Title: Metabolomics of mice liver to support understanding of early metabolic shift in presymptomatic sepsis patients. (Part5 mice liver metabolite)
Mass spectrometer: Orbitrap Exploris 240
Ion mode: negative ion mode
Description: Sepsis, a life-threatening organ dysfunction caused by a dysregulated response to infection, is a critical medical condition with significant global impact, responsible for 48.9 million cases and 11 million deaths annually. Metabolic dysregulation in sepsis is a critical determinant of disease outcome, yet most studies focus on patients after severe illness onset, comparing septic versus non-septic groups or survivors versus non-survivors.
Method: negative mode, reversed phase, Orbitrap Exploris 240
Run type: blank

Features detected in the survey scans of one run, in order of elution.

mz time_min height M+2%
188.888 10.14 3.3e4 -
641.777 10.14 2.9e4 -
350.858 10.16 4.7e4 -
266.896 10.16 4.4e4 -
244.884 10.16 3.8e4 -
321.872 10.16 3.6e4 -
174.952 10.16 3.3e4 -
173.876 10.16 3.2e4 -
225.799 10.16 3.2e4 -
260.902 10.16 2.3e4 -
209.919 10.17 4.6e4 -
181.908 10.17 3.6e4 -
744.784 10.17 3.5e4 -
426.103 10.17 3.5e4 -
219.951 10.18 9.9e4 -
312.837 10.18 4.5e4 -
86.947 10.18 4.1e4 -
133.904 10.18 4.0e4 -
157.863 10.18 3.1e4 -
102.942 10.18 2.9e4 -
143.914 10.18 2.8e4 -
622.761 10.19 5.6e4 -
598.854 10.19 4.9e4 -
171.947 10.19 3.8e4 -
446.832 10.19 3.5e4 -
669.750 10.19 3.1e4 -
417.849 10.19 2.7e4 -
251.938 10.20 4.1e4 -
256.921 10.20 3.1e4 -
210.916 10.20 2.6e4 -
327.831 10.21 3.8e4 -
556.720 10.21 3.5e4 -
250.884 10.21 3.4e4 -
159.887 10.21 3.2e4 -
202.929 10.21 2.8e4 -
238.859 10.22 4.1e4 -
518.831 10.22 4.0e4 -
306.924 10.22 4.0e4 -
89.941 10.22 3.4e4 -
187.873 10.22 2.5e4 -
102.934 10.23 9.5e4 -
294.880 10.23 3.6e4 -
160.893 10.23 3.5e4 -
147.942 10.23 2.9e4 -
221.842 10.23 2.4e4 -
450.842 10.23 2.3e4 -
256.867 10.24 3.8e4 -
112.989 10.24 3.8e4 -
390.873 10.24 3.8e4 -
672.780 10.24 3.7e4 -
535.807 10.24 3.1e4 -
452.923 10.26 4.7e4 -
131.944 10.26 3.6e4 -
181.977 10.26 2.6e4 -
174.961 10.26 2.5e4 -
432.181 10.26 2.3e4 -
610.810 10.27 5.0e4 -
344.864 10.27 3.7e4 -
259.872 10.27 3.0e4 -
355.850 10.27 2.4e4 -
284.878 10.28 3.3e4 -
204.974 10.28 3.1e4 -
157.863 10.28 2.6e4 -
184.890 10.28 2.5e4 -
641.777 10.29 3.4e4 -
208.977 10.29 3.0e4 -
324.846 10.29 2.9e4 -
141.868 10.29 2.6e4 -
434.153 10.29 2.4e4 -
146.943 10.29 2.4e4 -
178.904 10.30 3.6e4 -
299.259 10.30 3.4e4 -
616.767 10.30 3.3e4 -
324.908 10.30 3.2e4 -
624.707 10.30 3.2e4 -
319.890 10.30 2.7e4 -
114.949 10.30 2.6e4 -
403.850 10.30 2.4e4 -
414.851 10.31 3.7e4 -
276.896 10.31 3.5e4 -
444.181 10.31 2.9e4 -
278.889 10.32 5.4e4 -
119.033 10.32 4.0e4 -
748.722 10.32 2.3e4 -
372.901 10.33 4.0e4 -
488.778 10.33 3.5e4 -
188.888 10.33 3.0e4 -
154.974 10.33 2.8e4 -
667.704 10.33 2.8e4 -
312.837 10.34 3.4e4 -
159.947 10.34 2.4e4 -
102.934 10.35 7.8e4 -
210.867 10.35 6.0e4 -
250.884 10.35 5.0e4 -
199.887 10.35 3.9e4 -
348.839 10.35 3.6e4 -
582.881 10.35 3.6e4 -
728.811 10.35 3.5e4 -
327.906 10.35 3.4e4 -
644.850 10.35 3.1e4 -
330.899 10.35 3.0e4 -
156.895 10.35 2.9e4 -
152.978 10.36 3.0e4 -
117.000 10.36 2.8e4 -
221.842 10.36 2.7e4 -
386.859 10.36 2.6e4 -
530.792 10.36 2.5e4 -
328.891 10.36 2.5e4 -
130.984 10.38 3.6e4 -
218.952 10.39 4.3e4 -
778.711 10.39 3.5e4 -
306.908 10.39 3.2e4 -
215.861 10.39 2.9e4 -
321.872 10.39 2.6e4 -
524.775 10.40 4.4e4 -
507.876 10.40 4.3e4 -
308.864 10.40 3.4e4 -
228.897 10.40 3.2e4 -
306.925 10.40 3.2e4 -
206.855 10.41 5.4e4 -
288.936 10.41 4.3e4 -
257.920 10.41 4.1e4 -
147.939 10.41 3.8e4 -
203.074 10.41 3.7e4 -
437.814 10.41 3.5e4 -
455.786 10.41 2.9e4 -
397.138 10.41 2.5e4 -
488.808 10.41 2.2e4 -
142.929 10.42 5.0e4 -
350.858 10.42 4.0e4 -
186.934 10.42 3.8e4 -
114.949 10.42 3.4e4 -
474.781 10.42 3.4e4 -
591.762 10.42 2.8e4 -
267.935 10.42 2.6e4 -
611.718 10.42 2.5e4 -
678.797 10.43 3.2e4 -
518.831 10.43 3.2e4 -
102.957 10.43 2.3e4 -
673.742 10.44 4.7e4 -
654.806 10.44 4.2e4 -
519.778 10.45 4.6e4 -
231.871 10.45 4.4e4 -
756.740 10.45 3.6e4 -
544.819 10.45 3.5e4 -
246.908 10.45 3.1e4 -
333.864 10.45 2.9e4 -
128.871 10.45 2.7e4 -
227.887 10.45 2.5e4 -
297.925 10.46 4.1e4 -
538.801 10.46 3.4e4 -
100.953 10.46 3.3e4 -
390.873 10.47 4.4e4 -
320.833 10.47 4.3e4 -
209.928 10.47 2.7e4 -
538.825 10.47 2.7e4 -
462.878 10.49 7.0e4 -
173.876 10.49 4.7e4 -
597.790 10.49 4.1e4 -
147.935 10.49 3.7e4 -
500.784 10.49 3.3e4 -
339.807 10.50 5.4e4 -
790.695 10.50 3.0e4 -
179.903 10.50 2.5e4 -
184.890 10.51 3.2e4 -
541.823 10.51 2.7e4 -
84.991 10.51 2.6e4 -
306.859 10.51 2.5e4 -
149.004 10.52 3.9e4 -
166.994 10.52 3.9e4 -
178.904 10.52 3.3e4 -
117.000 10.52 3.1e4 -
232.840 10.52 2.5e4 -
102.934 10.53 8.7e4 -
171.947 10.53 4.9e4 -
165.894 10.53 3.9e4 -
89.941 10.53 3.5e4 -
284.878 10.53 3.3e4 -
319.889 10.53 2.7e4 -
482.811 10.53 2.7e4 -
162.934 10.54 4.0e4 -
426.103 10.54 3.5e4 -
189.940 10.54 3.5e4 -
535.807 10.54 3.4e4 -
579.811 10.54 3.4e4 -
300.952 10.54 3.3e4 -
556.720 10.54 3.3e4 -
679.704 10.54 3.0e4 -
657.717 10.55 3.3e4 -
191.932 10.56 5.0e4 -
349.903 10.56 4.0e4 -
398.887 10.56 3.4e4 -
221.842 10.56 3.3e4 -
553.876 10.56 2.8e4 -
556.792 10.56 2.8e4 -
305.870 10.57 4.3e4 -
591.762 10.57 4.1e4 -
355.849 10.57 3.7e4 -
557.870 10.57 3.2e4 -
147.942 10.57 3.1e4 -
181.907 10.57 3.1e4 -
462.878 10.58 6.8e4 -
793.691 10.58 4.2e4 -
463.890 10.58 3.6e4 -
306.924 10.58 3.6e4 -
308.863 10.58 3.6e4 -
330.899 10.58 3.1e4 -
678.797 10.58 3.0e4 -
159.947 10.58 2.8e4 -
318.798 10.59 3.7e4 -
256.921 10.59 3.0e4 -
466.796 10.59 3.0e4 -
134.988 10.59 2.8e4 -
202.929 10.59 2.8e4 -
766.695 10.59 2.7e4 -
324.908 10.59 2.5e4 -
350.858 10.61 6.5e4 -
597.790 10.61 5.0e4 -
561.865 10.61 4.5e4 -
235.827 10.61 3.6e4 -
455.786 10.61 2.7e4 -
193.997 10.61 2.7e4 -
605.758 10.61 2.6e4 -
195.904 10.62 2.6e4 -
318.891 10.62 2.5e4 -
218.952 10.63 4.2e4 -
154.974 10.63 3.6e4 -
394.817 10.63 2.7e4 -
188.888 10.64 3.5e4 -
342.825 10.64 3.4e4 -
191.946 10.64 2.9e4 -
611.718 10.64 2.9e4 -
236.879 10.64 2.7e4 -
292.883 10.64 2.6e4 -
690.750 10.65 3.4e4 -
748.725 10.65 3.2e4 -
417.848 10.65 2.9e4 -
494.816 10.65 2.3e4 -
199.887 10.66 4.2e4 -
426.829 10.66 3.8e4 -
384.874 10.66 3.5e4 -
162.934 10.67 4.3e4 -
203.074 10.67 3.8e4 -
187.889 10.67 3.7e4 -
276.896 10.67 3.0e4 -
257.906 10.67 2.8e4 -
464.803 10.68 4.0e4 -
305.910 10.68 2.5e4 -
274.960 10.69 5.0e4 -
582.880 10.69 3.7e4 -
539.825 10.69 3.5e4 -
507.876 10.69 3.4e4 -
641.776 10.69 2.7e4 -
500.784 10.70 9.9e4 -
513.311 10.70 9.4e4 -
244.884 10.70 4.1e4 -
171.947 10.70 3.6e4 -
579.813 10.70 3.6e4 -
195.855 10.70 3.2e4 -
215.861 10.70 2.9e4 -
602.765 10.70 2.6e4 -
208.977 10.70 2.4e4 -
114.949 10.72 4.1e4 -
744.784 10.72 3.9e4 -
204.897 10.72 3.1e4 -
450.842 10.72 3.0e4 -
344.864 10.72 2.9e4 -
493.819 10.72 2.7e4 -
225.799 10.72 2.5e4 -
294.880 10.73 3.5e4 -
300.953 10.73 3.1e4 -
556.791 10.73 2.6e4 -
173.876 10.74 4.7e4 -
519.778 10.74 3.4e4 -
147.935 10.74 3.1e4 -
306.908 10.74 2.9e4 -
327.906 10.75 3.2e4 -
679.705 10.75 3.1e4 -
130.984 10.75 3.0e4 -
214.880 10.75 3.0e4 -
147.942 10.75 3.0e4 -
297.864 10.75 2.9e4 -
89.941 10.76 3.8e4 -
246.908 10.76 3.6e4 -
343.893 10.76 3.6e4 -
119.033 10.76 3.0e4 -
248.922 10.76 2.4e4 -
418.846 10.77 4.7e4 -
302.874 10.77 4.4e4 -
346.864 10.77 4.2e4 -
86.947 10.77 4.1e4 -
306.925 10.77 3.9e4 -
597.790 10.77 3.1e4 -
260.902 10.77 2.9e4 -
474.781 10.77 2.8e4 -
860.678 10.77 2.5e4 -
321.211 10.78 7.5e4 -
209.919 10.78 4.5e4 -
251.938 10.78 4.3e4 -
187.889 10.78 3.5e4 -
348.839 10.78 2.9e4 -
170.833 10.79 4.5e4 -
290.890 10.79 3.5e4 -
588.819 10.79 3.0e4 -
236.920 10.79 2.9e4 -
466.795 10.79 2.4e4 -
256.867 10.80 3.7e4 -
330.899 10.80 3.3e4 -
394.817 10.80 2.7e4 -
187.097 10.81 3.2e4 -
105.017 10.81 2.7e4 -
483.792 10.81 2.5e4 -
455.786 10.81 2.4e4 -
557.337 10.82 7.1e4 -
582.881 10.82 3.6e4 -
131.944 10.82 3.3e4 -
544.818 10.82 3.2e4 -
238.858 10.82 2.5e4 -
468.816 10.84 3.4e4 -
557.814 10.84 3.3e4 -
84.991 10.84 3.0e4 -
235.827 10.85 3.9e4 -
414.851 10.85 3.9e4 -
385.163 10.85 3.4e4 -
128.871 10.85 3.1e4 -
186.853 10.85 2.5e4 -
256.921 10.86 3.0e4 -
184.890 10.87 3.1e4 -
227.887 10.87 2.9e4 -
221.842 10.87 2.8e4 -
186.114 10.87 2.4e4 -
617.768 10.88 4.0e4 -
233.890 10.88 3.7e4 -
237.959 10.88 2.8e4 -
214.926 10.88 2.7e4 -
224.909 10.89 4.6e4 -
372.901 10.89 3.6e4 -
202.929 10.90 4.2e4 -
678.796 10.90 4.1e4 -
591.762 10.90 3.4e4 -
220.945 10.90 3.4e4 -
516.823 10.90 3.3e4 -
482.811 10.90 3.3e4 -
398.886 10.90 3.2e4 -
320.833 10.90 3.1e4 -
541.824 10.90 3.0e4 -
369.877 10.90 2.9e4 -
261.881 10.91 3.6e4 -
186.934 10.91 3.4e4 -
690.748 10.91 3.3e4 -
517.779 10.91 3.2e4 -
538.801 10.91 2.6e4 -
454.135 10.92 3.9e4 -
602.765 10.92 3.2e4 -
102.934 10.93 8.3e4 -
462.878 10.93 7.2e4 -
236.879 10.93 4.3e4 -
340.203 10.93 3.8e4 -
166.994 10.93 3.6e4 -
271.874 10.95 4.7e4 -
263.866 10.95 3.9e4 -
630.765 10.95 3.4e4 -
260.902 10.95 2.9e4 -
204.018 10.96 4.0e4 -
527.808 10.96 3.6e4 -
657.717 10.96 3.6e4 -
535.807 10.96 3.5e4 -
665.777 10.96 3.3e4 -
350.858 10.96 3.2e4 -
634.761 10.96 2.9e4 -
342.825 10.96 2.8e4 -
204.974 10.97 3.9e4 -
141.936 10.97 3.4e4 -
667.703 10.97 3.4e4 -
187.873 10.97 3.0e4 -
105.017 10.97 2.9e4 -
579.812 10.98 3.8e4 -
669.749 10.98 3.7e4 -
155.897 10.99 4.5e4 -
624.708 10.99 4.4e4 -
228.897 10.99 3.9e4 -
248.922 10.99 3.2e4 -
173.876 10.99 2.8e4 -
324.908 10.99 2.8e4 -
388.890 10.99 2.2e4 -
257.920 11.00 4.4e4 -
654.806 11.00 4.3e4 -
187.889 11.00 3.7e4 -
318.798 11.00 3.5e4 -
134.988 11.00 3.1e4 -
100.954 11.00 3.0e4 -
132.960 11.00 2.8e4 -
154.974 11.00 2.6e4 -
432.182 11.00 2.5e4 -
349.867 11.01 4.7e4 -
778.710 11.01 3.5e4 -
276.896 11.01 3.3e4 -
117.000 11.01 3.0e4 -
215.862 11.01 2.9e4 -
209.929 11.01 2.9e4 -
